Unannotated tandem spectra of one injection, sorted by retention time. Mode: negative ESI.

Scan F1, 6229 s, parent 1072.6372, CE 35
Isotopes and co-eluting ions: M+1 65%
339.325[27]
452.385[89]
550.358[71]
692.576[345]
730.083[32]
730.686[63]
748.405[65]
814.254[22]
831.840[39]
832.470[98]
844.867[29]
845.623[77]
1036.410[23]
1054.495[1000]

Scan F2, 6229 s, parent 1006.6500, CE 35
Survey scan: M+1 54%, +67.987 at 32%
339.247[39]
452.517[48]
664.429[87]
678.408[120]
762.617[23]
776.644[25]
780.044[29]
970.633[105]
988.615[1000]

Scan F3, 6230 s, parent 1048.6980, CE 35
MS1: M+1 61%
353.313[26]
466.386[43]
679.528[26]
692.584[36]
706.593[157]
790.512[31]
808.553[27]
1012.646[151]
1030.668[1000]

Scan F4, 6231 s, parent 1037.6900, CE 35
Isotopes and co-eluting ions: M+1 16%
452.429[22]
453.349[27]
692.601[38]
693.643[123]
694.647[140]
695.686[42]
1000.596[96]
1001.759[59]
1018.634[1000]
1019.641[507]

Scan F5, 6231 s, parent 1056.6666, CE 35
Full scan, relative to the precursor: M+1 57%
339.342[28]
452.368[74]
474.383[32]
516.391[27]
534.411[67]
692.595[178]
696.560[48]
705.501[28]
714.521[200]
732.472[86]
798.341[60]
816.470[306]
829.521[153]
1038.535[1000]

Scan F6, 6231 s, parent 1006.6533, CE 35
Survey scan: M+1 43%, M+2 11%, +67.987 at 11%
339.166[24]
436.021[29]
438.337[23]
452.490[37]
651.554[24]
664.560[78]
678.426[77]
776.355[30]
794.365[28]
970.819[46]
987.923[68]
988.604[1000]
989.228[21]

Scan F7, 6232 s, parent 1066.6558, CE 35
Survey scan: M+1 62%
339.348[33]
470.366[46]
683.491[25]
706.601[54]
724.515[115]
794.552[43]
812.562[20]
1030.537[162]
1048.599[1000]

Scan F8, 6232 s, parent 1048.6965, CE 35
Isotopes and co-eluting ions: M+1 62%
353.312[28]
466.420[38]
679.572[26]
692.582[33]
706.535[153]
790.513[34]
808.496[29]
1012.623[136]
1030.643[1000]

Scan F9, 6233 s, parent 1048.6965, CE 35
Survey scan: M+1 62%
353.312[49]
466.462[48]
679.566[28]
692.575[42]
693.635[24]
706.596[173]
707.595[92]
790.490[37]
791.552[23]
808.587[44]
1012.665[118]
1013.767[134]
1030.688[1000]
1031.645[823]

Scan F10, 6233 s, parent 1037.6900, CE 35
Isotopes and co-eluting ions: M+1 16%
453.420[23]
692.680[41]
693.651[96]
694.646[132]
695.625[28]
1000.627[105]
1001.745[38]
1018.657[1000]
1019.650[297]

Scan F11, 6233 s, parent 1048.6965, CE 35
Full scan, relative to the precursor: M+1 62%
353.282[25]
467.511[21]
693.592[29]
706.599[50]
707.593[119]
708.617[39]
791.541[21]
809.518[25]
874.652[26]
1013.643[117]
1014.656[70]
1031.654[1000]
1032.644[430]

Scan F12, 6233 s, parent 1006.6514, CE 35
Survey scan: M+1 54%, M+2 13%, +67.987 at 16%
452.537[82]
664.499[50]
665.423[39]
678.564[176]
748.629[29]
762.712[49]
789.531[40]
894.081[32]
944.202[29]
945.000[32]
962.705[40]
966.723[43]
970.741[76]
988.605[1000]

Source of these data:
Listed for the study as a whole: food metagenome, blank sample
MS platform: LTQ-FT (Thermo Fisher Scientific)
This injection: food: Natto; organism: food metagenome
Study: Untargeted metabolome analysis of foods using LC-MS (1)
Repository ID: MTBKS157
